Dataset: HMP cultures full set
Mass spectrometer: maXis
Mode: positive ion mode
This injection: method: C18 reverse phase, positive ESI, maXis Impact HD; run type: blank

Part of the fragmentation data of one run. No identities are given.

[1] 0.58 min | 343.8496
83.0616, 12; 84.0456, 7; 84.0818, 69; 93.0464, 6; 110.0727, 100; 115.0879, 10; 116.0722, 8; 120.0820, 16
129.1041, 28; 130.0877, 16; 147.1148, 17; 184.1117, 7; 217.1368, 10; 226.1305, 7; 226.1577, 6; 240.1307, 12
244.1694, 50; 245.1703, 4; 266.1649, 11; 274.1589, 6; 288.1548, 22; 320.1528, 8; 322.8515, 14; 323.1852, 5
341.1884, 7; 343.8486, 36

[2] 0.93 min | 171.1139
75.0570, 6; 86.0942, 9; 97.0650, 3; 98.0975, 6; 110.0687, 4; 111.9708, 2; 115.0564, 8; 117.0662, 2
126.0526, 3; 143.1190, 5; 154.0901, 2; 154.9614, 2; 171.1139, 100

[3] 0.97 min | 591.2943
86.0950, 4; 110.0709, 27; 129.1015, 8; 130.0505, 5; 138.0655, 4; 148.0614, 5; 157.0993, 4; 178.1345, 20
179.1350, 4; 185.0919, 6; 187.1089, 5; 223.1566, 32; 224.1578, 4; 235.0908, 6; 239.1509, 6; 240.1321, 6
244.1293, 9; 251.1511, 15; 332.1453, 46; 333.1481, 6; 361.1960, 8; 424.7169, 6; 425.7248, 4; 474.2515, 9
474.7515, 5; 517.7650, 6; 518.2642, 4; 591.2939, 100

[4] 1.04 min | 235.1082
91.0549, 7; 103.0519, 6; 110.0692, 5; 113.0336, 5; 120.0803, 100; 121.0811, 7; 144.0801, 7; 162.0930, 10
189.1008, 7; 207.1128, 43; 208.1162, 8; 235.1099, 61

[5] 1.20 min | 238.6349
86.0961, 11; 112.0869, 13; 120.0821, 12; 127.0861, 8; 142.0981, 12; 155.0818, 10; 156.0779, 6; 169.1068, 9
186.1351, 25; 187.1398, 5; 197.1046, 6; 214.1294, 100; 215.1317, 8

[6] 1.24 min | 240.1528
86.0963, 95; 87.0984, 4; 110.0712, 44; 156.0765, 100; 157.0789, 5; 166.0602, 5; 199.1813, 15; 211.1433, 6
235.1181, 19

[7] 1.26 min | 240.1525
86.0958, 100; 87.0988, 10; 110.0712, 55; 156.0766, 93; 157.0783, 11; 166.0611, 6; 199.1815, 17; 211.1456, 5
235.1166, 29

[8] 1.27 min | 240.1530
86.0963, 100; 87.1009, 4; 95.0603, 5; 110.0703, 53; 156.0773, 76; 166.0629, 10; 199.1812, 16; 235.1184, 31

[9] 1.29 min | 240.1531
86.0961, 100; 110.0712, 40; 116.0716, 7; 120.0786, 7; 129.1037, 13; 156.0778, 57; 157.0819, 6; 166.0616, 18
169.0798, 5; 197.1266, 14; 199.1814, 16; 223.1541, 8; 235.1163, 16

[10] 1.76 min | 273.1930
77.0398, 2; 84.0429, 2; 84.0818, 4; 99.0818, 4; 110.0697, 2; 112.0862, 6; 114.0993, 3; 115.0866, 9
116.0704, 16; 120.0818, 6; 130.0627, 4; 130.1003, 4; 156.1017, 2; 157.1085, 2; 158.0924, 12; 159.0921, 4
170.1559, 2; 175.1187, 11; 176.1187, 2; 184.0772, 5; 195.1679, 2; 213.1567, 2; 214.1448, 13; 215.1478, 2
229.1570, 5; 251.1482, 2; 256.1642, 10; 273.1933, 100

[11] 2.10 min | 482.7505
84.0801, 7; 110.0699, 5; 130.0480, 7; 136.0742, 9; 147.0759, 14; 153.1036, 5; 173.0908, 11; 181.0972, 5
207.1131, 7; 226.1194, 4; 227.1011, 10; 228.1205, 6; 233.1283, 4; 244.1280, 100; 245.1308, 13; 270.1434, 32
271.1458, 4; 280.1649, 6; 377.2191, 5; 425.2416, 5

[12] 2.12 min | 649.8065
110.0694, 8; 155.0905, 5; 166.0578, 5; 176.0779, 4; 193.1048, 7; 204.0733, 4; 217.1138, 35; 218.1165, 4
221.1009, 17; 235.1144, 12; 266.1216, 8; 285.0953, 14; 294.1164, 4; 314.1653, 100; 315.1683, 14; 349.1544, 10
363.1714, 7; 388.1597, 9; 391.1623, 4; 413.1525, 11; 459.2380, 6; 493.2293, 22; 493.7297, 13; 494.2297, 5
541.7520, 11; 542.2563, 9; 617.8090, 6; 649.8057, 63

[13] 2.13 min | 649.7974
84.0406, 6; 110.0678, 13; 165.0715, 5; 166.0547, 6; 181.0918, 8; 193.1015, 5; 204.0701, 5; 217.1111, 37
218.1145, 5; 221.0958, 20; 235.1115, 17; 266.1162, 7; 276.0991, 5; 285.0918, 18; 310.1308, 6; 314.1606, 100
315.1641, 15; 349.1503, 11; 363.1659, 11; 388.1548, 8; 391.1588, 5; 413.1470, 15; 459.2266, 5; 493.2199, 22
493.7229, 9; 541.7458, 15; 542.2502, 6; 649.7971, 73

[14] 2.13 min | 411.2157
84.0409, 9; 84.0778, 16; 86.0938, 100; 110.0674, 63; 112.0803, 11; 115.0832, 18; 116.0682, 9; 120.0770, 55
121.0812, 12; 129.0970, 27; 136.0714, 17; 181.0929, 20; 185.1577, 65; 186.1607, 10; 203.0951, 28; 205.0936, 14
213.1143, 39; 213.1560, 10; 226.1529, 10; 227.1080, 19; 229.0914, 11; 233.1571, 22; 240.1192, 9; 244.1601, 22
338.8363, 58; 339.1689, 11; 361.6812, 11; 409.2231, 12

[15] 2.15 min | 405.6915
84.0399, 5; 84.0765, 7; 91.0499, 10; 119.0431, 10; 120.0743, 9; 129.0957, 14; 130.0432, 6; 136.0686, 100
137.0722, 9; 147.0373, 13; 147.0697, 12; 181.0891, 13; 227.0907, 5; 244.1173, 40; 245.1194, 6; 292.1150, 7
391.1792, 6; 405.6889, 5

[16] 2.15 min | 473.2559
86.0920, 64; 132.0957, 4; 181.0873, 5; 245.1742, 100; 246.1772, 12

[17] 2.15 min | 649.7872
84.0397, 9; 101.0655, 9; 110.0656, 12; 155.0852, 7; 165.0685, 6; 166.0520, 7; 176.0737, 6; 193.0977, 9
207.1129, 8; 215.1292, 9; 217.1075, 46; 221.0922, 23; 235.1074, 20; 266.1132, 9; 285.0869, 21; 310.1266, 9
314.1557, 100; 315.1577, 16; 349.1438, 10; 363.1578, 12; 388.1508, 10; 391.1523, 6; 413.1415, 19; 493.2145, 23
493.7134, 11; 541.7360, 9; 542.2390, 8; 649.7870, 75

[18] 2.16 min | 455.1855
84.0392, 6; 84.0755, 6; 86.0911, 9; 110.0631, 8; 120.0724, 4; 129.0940, 7; 169.1239, 5; 181.0866, 21
211.1292, 6; 215.1259, 100; 216.1303, 9; 229.0860, 11; 330.1731, 7

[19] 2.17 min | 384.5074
84.0381, 28; 84.0736, 7; 86.0891, 20; 101.0632, 23; 102.0470, 7; 110.0624, 100; 111.0665, 7; 129.0910, 6
155.0808, 34; 166.0482, 7; 181.0838, 7; 183.1361, 12; 199.0917, 9; 207.1081, 9; 217.1018, 28; 235.1023, 16
237.1086, 7; 244.1467, 10; 249.0789, 13; 252.1510, 7; 259.1149, 18; 266.1048, 33; 270.7967, 8; 296.1375, 19
314.1494, 12; 315.1271, 36; 363.1488, 60; 364.1526, 7

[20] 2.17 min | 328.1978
84.0740, 7; 86.0897, 29; 104.0446, 12; 110.0625, 4; 120.0698, 4; 126.0458, 5; 129.0921, 7; 130.0563, 4
147.1014, 5; 169.1201, 9; 175.0767, 6; 183.1362, 7; 185.1515, 5; 197.1137, 15; 203.0690, 4; 211.1278, 6
215.1226, 56; 216.1261, 5; 229.1368, 100; 230.1398, 15; 244.1474, 14; 328.1978, 35

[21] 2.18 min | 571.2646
86.0898, 6; 110.0629, 8; 120.0711, 10; 155.0800, 7; 213.0711, 6; 215.1220, 24; 217.1049, 11; 226.0991, 4
230.0960, 100; 231.0985, 12; 235.1000, 6; 243.1153, 12; 245.1093, 8; 266.1032, 8; 314.1472, 14; 329.1559, 8
331.1362, 9; 342.1753, 6; 419.6884, 4; 428.1800, 11; 571.2645, 6

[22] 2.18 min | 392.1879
84.0741, 18; 86.0897, 39; 104.0442, 5; 110.0624, 18; 116.0613, 13; 120.0720, 10; 129.0923, 10; 130.0754, 5
136.0646, 16; 147.1012, 8; 183.1353, 100; 184.1395, 9; 200.0554, 6; 200.1233, 5; 211.1277, 54; 212.1313, 5
217.1107, 5; 226.1392, 4; 228.1164, 11; 244.1477, 22; 249.1401, 13; 279.1216, 5; 280.1093, 10; 295.1436, 16
376.1623, 5; 392.1885, 29

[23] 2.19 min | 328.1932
86.0882, 9; 169.1180, 9; 185.1482, 7; 197.1109, 13; 229.1337, 100; 230.1364, 10; 244.1429, 4; 328.1926, 21

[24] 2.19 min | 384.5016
84.0366, 28; 84.0720, 9; 86.0883, 25; 101.0616, 27; 102.0449, 6; 110.0607, 100; 111.0636, 7; 120.0692, 8
155.0776, 38; 166.0455, 6; 181.0805, 6; 183.1332, 14; 199.0902, 6; 207.1043, 9; 217.0979, 33; 235.0982, 14
237.1049, 10; 244.1433, 7; 249.0760, 9; 259.1114, 19; 266.1005, 36; 270.7932, 6; 272.1328, 6; 296.1355, 14
301.1251, 9; 314.1429, 14; 315.1231, 34; 363.1445, 75

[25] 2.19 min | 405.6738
84.0367, 10; 84.0731, 15; 86.0876, 20; 91.0457, 16; 101.0611, 5; 110.0604, 12; 119.0384, 10; 120.0702, 18
129.0898, 31; 130.0379, 9; 136.0631, 100; 137.0653, 9; 147.0309, 15; 147.0642, 13; 156.0628, 4; 181.0789, 11
187.0906, 5; 227.0829, 5; 233.1423, 5; 239.1300, 5; 240.1140, 5; 244.1070, 46; 245.1070, 6; 292.1017, 5
391.1602, 8

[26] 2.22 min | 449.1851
84.0337, 5; 86.0862, 7; 106.0364, 4; 110.0575, 11; 129.0861, 5; 136.0597, 5; 143.1002, 6; 155.0739, 6
171.0920, 4; 266.0937, 6; 278.1151, 6; 279.1004, 100; 280.1034, 12; 419.6708, 7; 420.1681, 4

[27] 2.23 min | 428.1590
84.0327, 15; 86.0846, 16; 101.0571, 16; 104.0384, 11; 110.0560, 43; 148.0672, 8; 155.0713, 10; 166.0385, 13
183.1245, 12; 199.0811, 11; 203.0722, 6; 207.0963, 8; 217.0889, 48; 235.0870, 10; 241.0795, 10; 252.0453, 9
266.0887, 13; 269.0703, 42; 296.1202, 22; 302.1053, 13; 314.1281, 22; 314.7899, 6; 363.1292, 11; 366.1235, 13
380.1198, 100; 381.1210, 13; 397.1110, 20; 422.1570, 7

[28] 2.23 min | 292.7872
84.0323, 9; 84.0691, 86; 85.0729, 5; 86.0847, 9; 101.0934, 8; 103.0398, 6; 104.0384, 18; 110.0565, 6
116.0545, 5; 120.0641, 100; 121.0670, 9; 129.0846, 62; 130.0680, 12; 147.0927, 21; 167.0597, 10; 181.1092, 8
213.0955, 4; 217.1037, 13; 226.1232, 7; 240.1015, 22; 241.0841, 5; 244.1334, 64; 245.0934, 4; 245.1349, 9
258.1118, 7

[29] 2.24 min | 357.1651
84.0328, 40; 84.0691, 42; 86.0845, 100; 102.0407, 24; 110.0555, 19; 115.0711, 9; 116.0543, 8; 120.0631, 14
129.0849, 77; 130.0320, 22; 130.0869, 8; 136.0553, 10; 148.0408, 61; 166.0755, 7; 183.1257, 13; 198.0972, 13
213.1194, 9; 217.1075, 8; 226.0878, 53; 227.0880, 7; 227.1145, 10; 228.1394, 11; 244.1327, 13; 247.0788, 11
261.1113, 12; 325.1764, 8; 339.1549, 26; 342.2064, 10

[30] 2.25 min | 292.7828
84.0315, 15; 84.0681, 90; 86.0829, 42; 101.0934, 12; 102.0383, 7; 104.0374, 17; 110.0546, 17; 120.0626, 100
121.0659, 9; 129.0833, 72; 130.0671, 20; 147.0906, 28; 156.0548, 6; 167.0556, 24; 181.0707, 7; 181.1052, 10
185.0696, 5; 188.0439, 8; 205.0693, 6; 213.0915, 9; 217.1003, 24; 226.1208, 15; 240.0990, 27; 244.1290, 72
245.0922, 6; 245.1290, 12; 257.1346, 5; 258.1071, 13

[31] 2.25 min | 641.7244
84.0308, 6; 101.0557, 6; 110.0545, 17; 155.0690, 8; 166.0359, 10; 196.0612, 6; 207.0936, 7; 217.0850, 37
235.0839, 20; 241.0769, 7; 252.0417, 9; 266.0848, 10; 269.0668, 43; 270.0672, 5; 276.0670, 6; 294.0779, 5
302.1043, 6; 314.1237, 100; 315.1264, 16; 363.1243, 12; 380.1138, 7; 391.1116, 6; 397.1046, 22; 485.1664, 19
485.6664, 11; 533.6869, 12; 534.1848, 8; 641.7258, 61

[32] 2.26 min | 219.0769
110.0528, 5; 120.0608, 100; 121.0630, 6; 128.0371, 6; 146.0722, 12; 174.0618, 6; 191.0863, 20; 219.0767, 50

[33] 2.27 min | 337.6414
84.0302, 13; 84.0666, 31; 86.0815, 50; 110.0536, 14; 116.0513, 33; 120.0608, 100; 121.0632, 6; 129.0806, 18
130.0271, 17; 136.0542, 26; 143.0945, 63; 147.0531, 25; 171.0855, 16; 223.0717, 41; 224.0753, 7; 226.0903, 7
227.0662, 11; 229.1141, 8; 233.0923, 14; 233.1263, 42; 234.1296, 9; 244.0892, 91; 244.1251, 13; 245.0909, 9
261.0788, 16; 261.1189, 15; 268.1192, 7; 299.1582, 8

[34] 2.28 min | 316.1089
84.0289, 12; 84.0651, 8; 86.0814, 17; 102.0371, 4; 104.0339, 16; 110.0520, 4; 112.0668, 17; 120.0583, 12
129.0793, 21; 130.0256, 11; 136.0506, 5; 140.0567, 5; 141.0770, 7; 157.0796, 5; 183.0908, 20; 183.1165, 4
188.0604, 18; 195.0405, 7; 200.1141, 24; 202.0538, 5; 213.0512, 10; 227.0720, 11; 229.1134, 37; 230.1175, 5
240.0910, 5; 255.0632, 9; 272.0867, 100; 273.0911, 11

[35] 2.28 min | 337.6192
84.0289, 7; 120.0592, 4; 130.0265, 15; 136.0512, 12; 143.0921, 78; 144.0950, 5; 147.0502, 22; 171.0819, 18
227.0618, 13; 233.0866, 21; 244.0854, 100; 245.0885, 9; 261.0767, 16; 268.1172, 6

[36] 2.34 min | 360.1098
86.0757, 5; 104.0281, 19; 201.0584, 11; 229.0465, 12; 229.1003, 100; 230.1024, 9; 360.1098, 32

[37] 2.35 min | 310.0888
84.0591, 13; 104.0263, 82; 105.0290, 4; 120.0507, 15; 129.0696, 11; 130.0172, 4; 130.0532, 8; 147.0759, 14
199.0656, 5; 217.0791, 17; 226.0987, 9; 244.1043, 100; 245.0713, 12; 245.0844, 13; 251.0567, 5; 279.0460, 6
286.0933, 8

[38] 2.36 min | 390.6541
84.0595, 44; 86.0748, 11; 110.0436, 5; 120.0501, 5; 129.0697, 17; 130.0172, 12; 138.0927, 4; 147.0391, 27
169.0915, 5; 181.0882, 5; 183.1033, 15; 197.0796, 5; 197.1149, 7; 211.0911, 9; 227.0458, 10; 244.0682, 100
245.0697, 12; 310.1352, 5; 323.1645, 6; 341.1689, 17

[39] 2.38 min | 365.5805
84.0216, 9; 84.0573, 24; 86.0729, 34; 104.0228, 10; 110.0389, 23; 116.0368, 20; 120.0467, 45; 122.0242, 11
127.0523, 7; 129.0663, 36; 130.0522, 8; 136.0373, 12; 147.0706, 20; 156.0349, 11; 167.0345, 100; 168.0389, 15
173.0809, 11; 183.1009, 7; 201.0671, 16; 211.0862, 8; 215.0262, 24; 217.0727, 30; 219.0864, 12; 226.0909, 14
243.0103, 9; 244.0961, 90; 245.0720, 20; 265.0821, 10

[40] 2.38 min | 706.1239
198.0683, 6; 206.0419, 5; 216.0381, 7; 217.0212, 6; 226.0549, 11; 234.0419, 6; 251.0508, 9; 279.0382, 4
314.0461, 4; 331.0677, 18; 428.0934, 100; 429.0954, 20; 706.1238, 19

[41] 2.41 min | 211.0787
86.0700, 14; 87.0736, 1; 98.0293, 6; 114.0562, 3; 127.0451, 1; 137.0268, 1; 138.0837, 4; 139.0890, 1
153.0186, 1; 154.0259, 13; 155.0303, 3; 155.1064, 4; 183.0929, 15; 184.0942, 1; 194.0582, 1; 211.0784, 100

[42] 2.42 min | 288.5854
86.0683, 27; 110.0353, 100; 111.0378, 5; 116.0328, 78; 138.0212, 4; 161.0573, 4; 178.0763, 23; 223.0833, 45
224.0851, 5; 251.0688, 54; 252.0721, 7

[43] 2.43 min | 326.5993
84.0171, 6; 86.0683, 32; 130.0074, 13; 147.0283, 22; 169.0788, 23; 185.1051, 40; 186.1076, 4; 191.0850, 5
197.0646, 15; 213.0904, 19; 227.0292, 16; 244.0501, 100; 245.0527, 9; 310.1121, 15

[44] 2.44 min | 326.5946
84.0161, 7; 86.0670, 35; 130.0056, 14; 147.0265, 23; 169.0765, 23; 185.1021, 39; 186.1052, 4; 197.0618, 15
213.0880, 17; 227.0259, 14; 244.0466, 100; 245.0489, 9; 310.1072, 14

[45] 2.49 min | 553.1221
86.0633, 5; 87.0220, 4; 120.0346, 3; 125.0229, 4; 136.0235, 2; 167.0189, 6; 183.0791, 7; 184.0377, 5
195.0023, 4; 211.0636, 13; 212.0220, 15; 229.0674, 36; 230.0257, 8; 230.0699, 4; 239.0471, 4; 244.0354, 8
245.0219, 5; 267.0313, 3; 308.0420, 2; 309.0255, 9; 325.0623, 21; 326.0500, 5; 343.0668, 12; 344.0668, 2
440.0826, 20; 441.0846, 4; 536.1047, 3; 553.1221, 100

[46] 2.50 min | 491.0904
86.0624, 7; 120.0332, 6; 136.0215, 31; 183.0771, 5; 229.0640, 100; 230.0668, 11; 235.0508, 11; 245.0317, 5
263.0339, 11; 344.0439, 7

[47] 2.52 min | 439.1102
86.0610, 15; 98.0189, 6; 126.0024, 8; 183.0743, 29; 211.0572, 52; 212.0597, 7; 229.0603, 50; 230.0623, 6
326.0733, 100; 327.0753, 15; 439.1100, 31

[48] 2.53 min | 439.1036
86.0597, 45; 98.0181, 7; 116.0210, 18; 126.0010, 9; 183.0711, 65; 184.0743, 7; 211.0541, 100; 212.0571, 12
215.0481, 6; 229.0569, 73; 230.0602, 9; 324.0898, 39; 325.0934, 7; 326.0680, 79; 327.0712, 11; 439.1037, 67

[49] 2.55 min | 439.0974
86.0583, 35; 98.0162, 4; 116.0193, 21; 183.0685, 51; 184.0710, 6; 211.0512, 100; 212.0535, 10; 229.0537, 35
230.0563, 4; 324.0851, 57; 325.0876, 9; 326.0640, 35; 327.0664, 5; 439.0976, 73

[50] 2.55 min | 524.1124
86.0578, 15; 116.0192, 26; 169.0590, 67; 170.0616, 8; 173.0503, 5; 183.0702, 4; 185.0835, 22; 197.0414, 96
198.0443, 11; 211.0513, 5; 213.0667, 22; 215.0444, 15; 229.0536, 5; 263.0226, 9; 310.0761, 40; 311.0792, 5
312.0543, 100; 313.0566, 16; 326.0628, 7; 381.1179, 12; 409.1003, 29; 410.1036, 7; 425.0854, 6; 524.1144, 8

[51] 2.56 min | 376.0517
86.0569, 4; 120.0257, 34; 217.0345, 19; 229.0504, 100; 230.0519, 10; 245.0166, 17; 376.0516, 31
